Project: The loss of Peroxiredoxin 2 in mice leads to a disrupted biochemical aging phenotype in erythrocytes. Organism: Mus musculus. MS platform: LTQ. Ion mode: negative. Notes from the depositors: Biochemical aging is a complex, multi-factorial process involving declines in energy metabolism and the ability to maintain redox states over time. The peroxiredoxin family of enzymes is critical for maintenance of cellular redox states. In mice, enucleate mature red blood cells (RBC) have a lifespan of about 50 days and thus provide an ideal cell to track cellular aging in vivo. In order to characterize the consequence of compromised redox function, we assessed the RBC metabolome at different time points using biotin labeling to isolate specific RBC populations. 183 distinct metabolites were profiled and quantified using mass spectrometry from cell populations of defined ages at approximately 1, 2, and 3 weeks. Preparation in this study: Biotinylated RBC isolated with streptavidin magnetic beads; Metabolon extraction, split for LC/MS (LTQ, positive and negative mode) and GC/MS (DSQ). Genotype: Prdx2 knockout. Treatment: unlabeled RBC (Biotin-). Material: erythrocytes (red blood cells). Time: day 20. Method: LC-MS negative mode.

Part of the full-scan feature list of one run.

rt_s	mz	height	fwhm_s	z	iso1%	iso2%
261	310.4	1.9e3	7	-	-	-
261	498.4	1.7e3	4	-	-	-
261	387.5	1.6e3	4	-	-	-
261	289.0	1.6e3	4	-	-	-
261	375.9	1.5e3	3	-	-	-
262	250.3	3.7e3	3	-	-	-
262	617.4	3.0e3	3	-	-	-
262	248.2	2.9e3	3	-	-	-
262	374.9	2.5e3	3	-	-	-
262	547.5	2.1e3	2	-	-	-
262	640.3	2.0e3	4	-	-	-
262	216.2	1.7e3	13	-	-	-
262	302.7	1.5e3	8	-	-	-
262	351.4	1.5e3	10	-	-	-
262	534.3	8.3e3	2	1	32	21
262	549.4	1.8e3	5	-	-	-
263	225.2	4.8e3	6	-	-	-
263	275.0	3.1e3	4	-	-	-
263	258.5	2.9e3	5	-	-	-
263	532.3	2.4e3	3	-	-	-
263	274.4	2.3e3	2	-	-	-
263	641.4	2.3e3	2	1	54	-
263	260.1	1.5e3	9	-	-	-
263	306.2	1.4e3	7	-	-	-
263	331.1	3.9e3	4	-	-	-
263	474.6	1.8e3	3	-	-	-
263	600.3	1.8e3	4	-	-	-
263	144.3	7.0e3	23	-	-	-
263	259.1	4.2e3	4	-	-	-
263	363.9	3.8e3	4	-	-	-
263	373.1	2.9e3	2	-	-	-
263	309.1	2.1e3	2	-	-	-
263	449.4	1.9e3	5	-	-	-
263	324.9	1.6e3	3	-	-	-
263	654.1	1.5e3	6	-	-	-
263	369.3	1.4e3	4	-	-	-
263	700.1	1.3e3	8	-	-	-
264	374.8	5.0e3	2	-	-	-
264	298.4	2.4e3	9	-	-	-
264	402.0	1.8e3	5	-	-	-
264	518.2	1.8e3	5	-	-	-
264	481.6	1.7e3	4	-	-	-
264	524.1	1.7e3	4	-	-	-
264	454.8	1.4e3	3	-	-	-
264	472.0	1.4e3	2	-	-	-
264	434.3	1.4e3	3	-	-	-
264	493.8	1.4e3	6	-	-	-
264	372.3	2.2e3	5	-	-	-
264	407.7	2.1e3	2	-	-	-
264	384.8	2.0e3	4	-	-	-
264	434.9	1.9e3	4	-	-	-
264	417.5	1.8e3	2	-	-	-
264	424.8	1.6e3	6	-	-	-
264	322.9	1.5e3	4	-	-	-
264	679.8	1.4e3	5	-	-	-
264	630.4	1.3e3	3	-	-	-
265	416.4	1.9e3	5	-	-	-
265	413.9	1.8e3	5	-	-	-
265	346.8	1.6e3	5	-	-	-
265	442.8	1.5e3	6	-	-	-
265	393.0	1.5e3	5	-	-	-
265	506.9	1.8e3	4	1	52	-
265	348.4	1.7e3	4	-	-	-
265	366.6	1.6e3	5	-	-	-
265	430.2	1.5e3	2	-	-	-
265	735.8	1.5e3	5	-	-	-
265	310.2	1.3e3	6	-	-	-
266	206.2	5.0e3	3	-	-	-
266	226.4	3.1e3	3	-	-	-
266	345.3	2.3e3	2	-	-	-
266	499.9	2.2e3	2	-	-	-
266	403.0	1.5e3	6	-	-	-
266	462.1	1.4e3	3	-	-	-
266	415.4	1.4e3	4	-	-	-
266	122.3	1.2e4	13	-	-	-
266	287.0	3.1e3	5	-	-	-
266	370.6	2.5e3	12	-	-	-
266	252.1	2.2e3	10	-	-	-
266	547.3	2.2e3	2	-	-	-
266	367.0	1.7e3	3	-	-	-
266	466.8	1.6e3	4	-	-	-
266	445.7	1.6e3	2	-	-	-
266	325.9	1.6e3	3	-	-	-
266	516.6	1.5e3	3	-	-	-
266	399.6	1.3e3	7	-	-	-
267	257.3	1.2e4	3	1	24	-
267	266.4	2.3e3	10	-	-	-
267	263.2	1.7e3	5	-	-	-
267	453.8	2.4e3	4	-	-	-
267	537.7	2.3e3	3	1	57	-
267	346.2	1.8e3	3	-	-	-
268	361.8	1.6e4	2	1	27	-
268	239.1	1.2e4	2	1	22	-
268	347.3	7.8e3	3	-	-	-
268	431.8	6.8e3	3	-	-	-
268	331.4	4.8e3	3	-	-	-
268	262.2	4.3e3	2	-	-	-
268	621.4	3.1e3	2	1	30	-
268	472.2	3.0e3	2	-	-	-
268	537.3	2.5e3	4	-	-	-
